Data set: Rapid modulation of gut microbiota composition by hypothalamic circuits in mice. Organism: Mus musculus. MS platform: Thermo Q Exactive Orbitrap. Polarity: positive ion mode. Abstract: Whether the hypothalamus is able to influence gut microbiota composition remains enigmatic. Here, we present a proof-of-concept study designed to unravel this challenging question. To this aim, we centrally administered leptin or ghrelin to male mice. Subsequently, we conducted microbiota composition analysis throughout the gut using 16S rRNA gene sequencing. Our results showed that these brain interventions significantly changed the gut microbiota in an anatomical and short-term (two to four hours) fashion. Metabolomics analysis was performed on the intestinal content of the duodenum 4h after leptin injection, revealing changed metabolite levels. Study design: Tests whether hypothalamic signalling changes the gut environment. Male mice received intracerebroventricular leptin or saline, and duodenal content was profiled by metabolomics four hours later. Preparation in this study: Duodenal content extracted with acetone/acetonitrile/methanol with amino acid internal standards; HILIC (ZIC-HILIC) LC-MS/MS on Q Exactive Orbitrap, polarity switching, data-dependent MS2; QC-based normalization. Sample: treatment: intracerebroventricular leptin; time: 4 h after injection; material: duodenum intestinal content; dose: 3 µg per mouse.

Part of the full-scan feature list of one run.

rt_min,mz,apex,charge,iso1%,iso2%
3.84,364.3201,4.0e4,-,-,-
3.84,522.2859,3.9e4,-,-,-
3.84,682.4120,3.4e4,-,-,-
3.84,145.9791,3.3e4,-,-,-
3.89,232.1806,1.6e5,-,-,-
3.89,326.1706,1.0e5,-,-,-
3.89,326.2069,1.0e5,-,-,-
3.89,183.0764,8.0e4,-,-,-
3.89,463.2517,7.3e4,-,-,-
3.89,440.2500,6.3e4,-,-,-
3.89,415.2181,5.8e4,-,-,-
3.89,645.4653,5.7e4,-,-,-
3.89,196.1332,5.6e4,-,-,-
3.89,442.2295,5.1e4,-,-,-
3.89,129.3309,4.5e4,-,-,-
3.89,199.1804,3.2e4,-,-,-
3.95,416.3882,4.1e5,1,31,-
3.95,392.1732,2.1e5,-,-,-
3.95,172.2058,9.4e4,-,-,-
3.95,220.1694,5.4e4,-,-,-
3.95,534.3567,4.5e4,-,-,-
3.95,312.2164,3.6e4,-,-,-
3.95,334.1755,3.5e4,-,-,-
4.00,211.1075,2.3e5,-,-,-
4.00,81.0473,1.0e5,-,-,-
4.00,517.3620,9.8e4,-,-,-
4.00,179.1541,8.8e4,-,-,-
4.00,196.1695,8.7e4,-,-,-
4.00,205.1697,5.2e4,-,-,-
4.00,95.0636,4.7e4,-,-,-
4.00,164.1432,3.7e4,-,-,-
4.00,198.1277,3.1e4,-,-,-
4.06,155.1541,4.8e5,-,-,-
4.06,144.1381,2.1e5,-,-,-
4.06,580.2430,1.6e5,1,29,-
4.06,220.1000,1.5e5,-,-,-
4.06,545.2925,1.4e5,-,-,-
4.06,562.3186,7.8e4,-,-,-
4.06,218.1649,4.6e4,-,-,-
4.11,122.0963,1.1e6,-,-,-
